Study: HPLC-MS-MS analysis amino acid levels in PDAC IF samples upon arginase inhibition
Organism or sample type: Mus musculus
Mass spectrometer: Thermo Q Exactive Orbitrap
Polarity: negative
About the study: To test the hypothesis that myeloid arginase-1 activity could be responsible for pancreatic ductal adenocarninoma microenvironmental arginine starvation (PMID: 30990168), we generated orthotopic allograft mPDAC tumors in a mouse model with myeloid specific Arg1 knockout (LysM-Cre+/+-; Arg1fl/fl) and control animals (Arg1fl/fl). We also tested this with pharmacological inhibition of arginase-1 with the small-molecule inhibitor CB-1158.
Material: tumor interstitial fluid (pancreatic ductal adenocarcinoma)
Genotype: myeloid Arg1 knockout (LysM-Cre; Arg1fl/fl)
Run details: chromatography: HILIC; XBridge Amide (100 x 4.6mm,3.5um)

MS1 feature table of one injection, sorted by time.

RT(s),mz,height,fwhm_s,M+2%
318,119.9470,3.9e5,56,-
318,108.9020,3.2e5,7,-
318,347.0260,2.8e5,9,-
318,219.0147,2.5e5,28,-
318,110.8990,2.1e5,7,-
318,98.0247,1.7e5,116,-
318,383.0027,6.1e4,26,-
318,117.9287,4.8e4,26,-
318,325.1844,4.1e4,24,-
318,96.0091,3.8e4,85,-
318,131.0237,2.4e4,25,-
318,96.9220,2.3e4,12,-
318,209.8536,2.1e4,29,-
320,88.0407,7.4e5,16,-
320,73.0296,5.3e5,231,-
320,116.9286,4.8e5,29,-
320,111.0088,4.4e5,25,-
320,216.0150,1.5e5,16,-
320,134.9435,1.4e5,61,-
320,106.0410,1.0e5,67,-
320,130.9574,1.0e5,12,-
320,124.0017,7.0e4,111,-
320,141.0118,6.7e4,19,-
320,447.1349,6.6e4,9,-
320,311.1688,4.8e4,51,-
320,391.9780,4.6e4,7,-
320,398.0320,4.0e4,81,-
320,144.0314,3.0e4,28,-
320,303.0489,2.8e4,10,-
320,130.0414,2.6e4,41,-
321,163.0402,2.3e5,7,-
321,177.0406,2.0e5,11,-
321,241.0305,8.9e4,9,-
321,301.0517,6.9e4,10,-
321,241.0121,5.4e4,9,-
321,243.0276,3.6e4,6,-
321,174.0127,3.3e4,29,-
322,215.1653,7.7e5,6,-
322,185.1184,6.6e5,7,-
322,239.1653,2.3e5,9,-
322,483.1771,2.1e5,6,-
322,205.1598,1.4e5,46,-
322,497.1673,1.4e5,6,-
322,241.1810,1.3e5,10,-
322,181.0508,1.1e5,9,-
322,237.1497,9.5e4,10,-
322,191.0562,9.4e4,12,-
322,335.1083,9.2e4,6,-
322,267.0905,8.9e4,13,-
322,121.1023,6.2e4,6,-
322,315.2545,6.0e4,13,-
322,243.1965,5.8e4,6,-
322,153.0558,5.7e4,7,-
322,163.0613,5.7e4,10,-
322,180.0668,4.6e4,7,-
322,335.1174,4.3e4,6,-
322,113.0357,3.5e4,29,-
322,176.8435,2.9e4,29,-
324,297.1346,6.8e5,7,-
324,357.1559,6.8e5,7,-
324,375.1303,5.9e5,6,-
324,190.9488,5.0e5,6,-
324,253.1446,4.5e5,7,-
324,245.0667,3.4e5,7,-
324,163.0766,3.1e5,7,-
324,123.0453,3.0e5,7,-
324,185.0457,2.9e5,7,-
324,333.1113,2.8e5,9,-
324,333.2075,2.5e5,7,-
324,227.0329,2.3e5,6,-
324,211.0588,2.1e5,7,-
324,422.3281,1.9e5,6,-
324,252.1606,1.9e5,6,-
324,211.1340,1.8e5,9,-
324,141.0921,1.7e5,7,-
324,183.1028,1.7e5,9,-
324,241.0721,1.7e5,6,-
324,414.2137,1.6e5,7,-
324,135.0760,1.3e5,6,-
324,353.2340,1.2e5,7,-
324,250.1449,1.2e5,6,-
324,209.0948,1.2e5,6,-
324,228.1606,1.1e5,6,-
324,171.0777,1.1e5,7,-
324,242.1398,1.0e5,6,-
324,95.0251,9.3e4,53,-
324,101.0325,9.0e4,7,-
324,255.0879,8.7e4,6,-
324,283.1916,8.6e4,6,-
324,250.1660,8.3e4,7,-
324,335.2234,7.5e4,7,-
324,467.2029,7.1e4,6,-
324,270.2077,6.9e4,6,-
324,199.1340,6.8e4,14,-
324,339.2544,6.7e4,6,-
324,227.1291,6.6e4,10,-
324,254.0155,6.6e4,9,-
324,87.0203,6.5e4,7,-
324,112.9225,6.3e4,69,-
324,285.2072,6.2e4,9,-
324,174.0561,6.2e4,9,-
324,156.0456,5.8e4,9,-
324,483.1523,5.5e4,6,-
324,227.1655,5.4e4,11,-
324,199.0905,5.1e4,6,-
324,341.2703,5.1e4,6,-
324,287.2229,4.9e4,6,-
324,362.9686,4.8e4,7,-
324,143.0364,4.7e4,37,-
324,197.1184,4.4e4,6,-
324,251.1289,4.2e4,9,-
324,155.0716,4.1e4,13,-
324,383.2439,3.9e4,6,-
324,126.0561,3.7e4,29,-
324,173.0722,3.6e4,17,-
324,141.0557,3.3e4,47,-
324,181.0872,3.2e4,6,-
325,101.0607,3.1e5,13,-
325,209.0820,2.5e5,6,-
325,226.1450,2.4e5,6,-
325,164.0354,2.2e5,7,-
325,114.0197,1.9e5,10,-
325,355.2242,1.7e5,7,-
325,389.1920,1.6e5,6,-
325,205.0355,1.5e5,11,-
325,173.1184,1.3e5,9,-
325,329.2336,1.2e5,7,-
325,458.3492,9.7e4,6,-
325,193.1081,9.1e4,7,-
325,256.1919,8.8e4,6,-
325,209.1183,8.8e4,7,-
325,363.2547,8.0e4,6,-
325,192.0828,7.3e4,9,-
325,381.0865,7.1e4,10,-
325,255.1603,5.6e4,11,-
325,317.1972,5.5e4,6,-
325,337.2387,5.4e4,17,-
325,461.3277,5.2e4,6,-
325,389.2712,5.0e4,6,-
325,201.1133,4.7e4,11,-
325,239.1291,3.0e4,21,-
325,140.0355,2.5e4,71,-
327,201.1498,1.1e5,11,-
327,393.2782,7.9e4,21,-
327,487.2374,6.4e4,6,-
327,349.2388,6.4e4,10,-
327,127.0766,4.1e4,29,-
327,365.2469,4.0e4,24,-
328,171.1029,4.8e5,17,-
328,141.0116,7.0e4,18,-
328,270.1709,3.1e4,6,-
328,96.9697,2.0e4,16,-
330,498.2895,1.2e5,21,-
330,222.1136,6.9e4,13,-
330,153.0194,6.4e4,11,-
330,154.0371,3.7e4,8,-
330,232.9248,3.6e4,39,-
330,214.1451,3.5e4,8,-
330,117.9287,2.6e4,31,-
331,361.1805,2.9e5,8,-
331,79.9575,1.9e5,8,-
331,225.1608,1.4e5,13,-
331,136.0118,1.0e5,10,-
331,152.0119,9.0e4,11,-
331,288.1565,8.8e4,11,-
331,331.1917,8.6e4,13,-
331,327.0394,6.2e4,11,-
331,271.1664,5.9e4,11,-
331,325.1847,3.7e4,21,-
331,179.0715,3.2e4,14,-
331,232.9894,3.2e4,7,-
331,250.9817,3.1e4,19,-
331,105.9201,2.9e4,9,-
331,127.1130,2.6e4,7,-
331,243.0275,2.6e4,16,-
331,86.0252,2.1e4,29,-
332,115.0765,5.4e5,17,30
332,121.0408,5.3e5,11,-
332,267.0276,1.9e5,11,-
332,181.0619,1.1e5,11,-
332,208.9754,7.1e4,17,-
332,269.0247,6.0e4,13,-
332,156.9851,5.0e4,86,-
332,430.3181,4.0e4,6,-
332,308.0082,3.7e4,11,-
332,268.1666,3.6e4,10,-
332,208.9993,3.1e4,33,-
332,119.0306,2.7e4,40,-
332,93.0095,2.6e4,70,-
332,66.0115,2.6e4,7,-
332,336.9711,2.3e4,14,-
334,69.0095,4.0e5,370,-
334,359.1901,3.7e5,11,-
334,341.2085,2.0e5,9,-
334,85.0047,1.5e5,96,-
334,208.9348,1.4e5,18,-
334,257.1758,8.8e4,27,-
334,391.9779,5.5e4,21,-
334,164.9863,4.4e4,13,-
334,357.0831,3.3e4,10,-
334,213.1134,3.3e4,16,-
334,321.1375,2.7e4,13,-
334,112.9993,2.1e4,33,-
335,183.0664,4.8e5,14,13
335,187.0420,3.1e5,13,-
335,474.2646,1.3e5,13,-
335,240.1008,7.6e4,10,-
335,225.1860,5.0e4,17,-
335,115.0354,4.9e4,13,-
335,245.1181,4.0e4,9,-
335,204.1241,3.7e4,13,-
335,228.1241,3.6e4,14,-
335,139.0765,3.0e4,21,-
335,115.0734,2.5e4,9,-
335,112.0142,2.3e4,33,-
335,266.1609,2.2e4,7,-
337,186.0457,7.2e4,13,-
338,313.2386,9.2e4,16,-
338,197.0432,8.6e4,13,-
338,213.0171,6.5e4,19,-
338,357.1744,3.0e4,13,-
338,375.1852,3.0e4,23,-
338,135.0499,2.6e4,12,-
338,119.0391,2.6e4,34,-
338,172.0618,2.4e4,16,-
338,71.0503,2.4e4,7,-
338,113.0550,2.3e4,15,-
338,248.0962,2.2e4,7,-
340,464.3154,1.4e5,12,-
340,278.1529,6.6e4,13,-
340,323.0776,5.5e4,13,-
340,307.0675,4.9e4,16,-
340,160.0404,4.6e4,16,-
340,401.3019,4.2e4,9,-
340,60.0198,4.2e4,14,-
340,120.0568,3.8e4,75,-
340,361.1143,3.2e4,21,-
340,247.0379,2.7e4,6,-
340,321.1015,2.6e4,10,-
341,398.2666,1.7e5,12,-
341,145.0871,1.5e5,30,-
341,454.2926,1.1e5,9,-
341,175.0977,1.1e5,20,-
341,401.2411,8.6e4,13,-
341,391.2857,8.6e4,13,-
341,247.1341,3.5e4,9,-
341,416.1932,3.2e4,9,-
341,253.0752,3.1e4,9,-
341,126.0328,2.4e4,7,-
343,136.9915,3.6e5,19,-
343,91.0303,3.4e5,32,-
343,117.9969,5.1e4,18,-
343,192.9907,3.3e4,15,-
343,296.0656,3.0e4,10,-
343,223.1704,2.9e4,17,-
343,180.0417,2.2e4,17,-
343,334.0565,2.2e4,9,-
343,65.0161,2.2e4,13,-
343,99.0199,2.1e4,31,-
344,462.2993,1.8e5,10,-
344,309.0617,1.3e5,12,-
344,356.1039,8.3e4,12,-
344,332.0593,6.6e4,13,-
344,451.3069,4.1e4,29,-
344,286.0487,3.7e4,9,-
344,217.0482,3.6e4,13,-
344,259.0224,3.3e4,30,-
344,473.2183,2.1e4,19,-
345,109.0408,6.6e4,91,-
345,116.0517,6.3e4,25,-
345,156.9850,4.4e4,36,-
345,341.2448,4.0e4,10,-
345,319.1038,2.8e4,25,-
345,135.0506,2.8e4,19,-
345,229.1082,2.4e4,10,-
345,299.0523,2.2e4,7,-
345,72.0092,2.2e4,24,-
347,460.2837,4.0e4,13,-
347,257.0069,2.5e4,9,-
347,129.0305,2.2e4,10,-
350,436.2838,5.0e5,12,-
350,333.1194,1.4e5,12,-
350,343.1149,4.0e4,10,-
350,405.2056,3.9e4,26,-
350,215.0928,3.2e4,19,-
350,176.1156,2.9e4,12,-
350,149.1045,2.4e4,11,-
350,186.0773,2.1e4,17,-
351,88.0407,7.6e5,10,-
351,311.2229,4.7e5,16,-
351,263.0408,1.9e5,17,-
351,383.2443,8.3e4,17,-
351,186.0561,7.2e4,14,-
351,329.2336,7.1e4,23,-
351,187.0613,6.2e4,20,-
351,142.0873,5.6e4,25,-
351,147.0452,5.0e4,20,-
351,171.8744,4.7e4,66,-
351,117.0459,3.9e4,17,-
351,210.1037,3.8e4,10,-
351,196.9945,2.7e4,30,-
351,485.2394,2.5e4,14,-
351,261.0253,2.4e4,14,-
351,176.8435,2.2e4,20,-
351,127.0514,2.1e4,10,-
353,259.0457,9.1e4,14,-
353,374.1460,9.1e4,11,-
353,169.0984,5.8e4,14,-
353,211.0011,4.6e4,20,-
353,173.0820,4.1e4,29,-
353,300.2000,3.8e4,7,-
353,120.0204,2.9e4,54,-
353,175.0614,2.3e4,11,-
353,295.2281,2.2e4,23,-
354,200.1293,5.1e5,11,-
354,284.0556,5.5e4,10,-
354,208.9777,4.7e4,23,-
354,228.0516,4.6e4,16,-
354,121.0406,4.1e4,8,-
354,66.0115,2.1e4,24,-
355,165.0558,3.6e5,14,-
355,197.0223,1.8e5,16,-
355,161.0456,1.8e5,87,-
355,211.1340,1.5e5,13,-
355,480.3102,1.3e5,11,-
355,176.0718,1.0e5,14,-
355,293.0547,9.1e4,13,-
355,339.0725,8.2e4,14,-
355,221.0667,6.6e4,24,-
355,125.9001,6.1e4,26,-
355,308.1001,6.1e4,11,-
355,199.0193,6.0e4,16,-
355,149.0245,4.9e4,17,-
355,359.2919,3.6e4,6,-
355,320.1750,3.5e4,10,-
355,157.0141,3.0e4,20,-
355,127.0038,2.9e4,30,-
355,233.0184,2.5e4,29,-
355,204.0302,2.5e4,9,-
355,189.1135,2.4e4,14,-
357,219.0146,3.2e5,29,-
357,369.2287,3.0e5,20,-
357,345.1556,4.0e4,11,-
357,113.0609,3.0e4,48,-
357,299.2228,2.9e4,11,-
358,478.2945,1.3e5,9,-
358,298.1846,9.3e4,10,-
358,177.1648,4.2e4,7,-
358,180.0379,2.8e4,37,-
360,452.2786,4.2e5,7,-
360,347.0260,2.5e5,21,-
360,157.0871,1.9e5,19,-
360,476.2784,1.5e5,11,-
360,179.0350,1.1e5,10,-
360,136.0404,5.0e4,30,-
360,297.0882,3.6e4,13,-
360,123.0564,3.3e4,87,-
360,191.1078,2.8e4,37,-
360,122.0725,2.4e4,27,-
360,375.1846,2.1e4,14,-
361,198.1136,3.4e5,13,-
361,353.2337,2.6e5,10,-
361,229.1444,1.1e5,13,-
361,151.0513,9.3e4,16,-
361,147.0663,8.4e4,20,-
361,211.0725,8.2e4,13,-
361,371.1572,4.4e4,16,-
361,415.1402,4.0e4,7,-
361,257.0783,3.6e4,14,-
361,377.2700,3.6e4,16,-
361,372.1304,3.5e4,14,-
361,233.0424,2.9e4,24,-
361,287.0886,2.9e4,12,-
361,325.0564,2.8e4,11,-
361,384.9995,2.8e4,20,-
361,271.2279,2.7e4,36,-
361,233.0401,2.6e4,27,-
361,161.0093,2.5e4,16,-
361,200.0024,2.5e4,10,-
361,336.9713,2.3e4,22,-
361,231.1755,2.2e4,10,-
363,228.1605,5.5e5,12,-
363,295.0459,2.0e5,12,-
363,214.1086,1.1e5,13,-
363,178.0671,9.4e4,22,-
363,287.0019,5.8e4,35,-
363,156.9842,4.8e4,21,-
363,199.0976,4.3e4,20,-
363,203.0328,2.8e4,9,-
363,208.9041,2.7e4,43,-
363,128.0530,2.0e4,20,-
364,301.1042,6.7e5,10,-
364,309.2071,1.3e5,18,-
364,151.0401,1.0e5,17,-
364,357.1413,8.5e4,14,-
364,304.0786,5.4e4,14,-
364,146.9856,3.5e4,42,-
364,105.9200,3.1e4,17,-
364,126.0309,2.1e4,16,-
364,195.1392,2.1e4,13,-
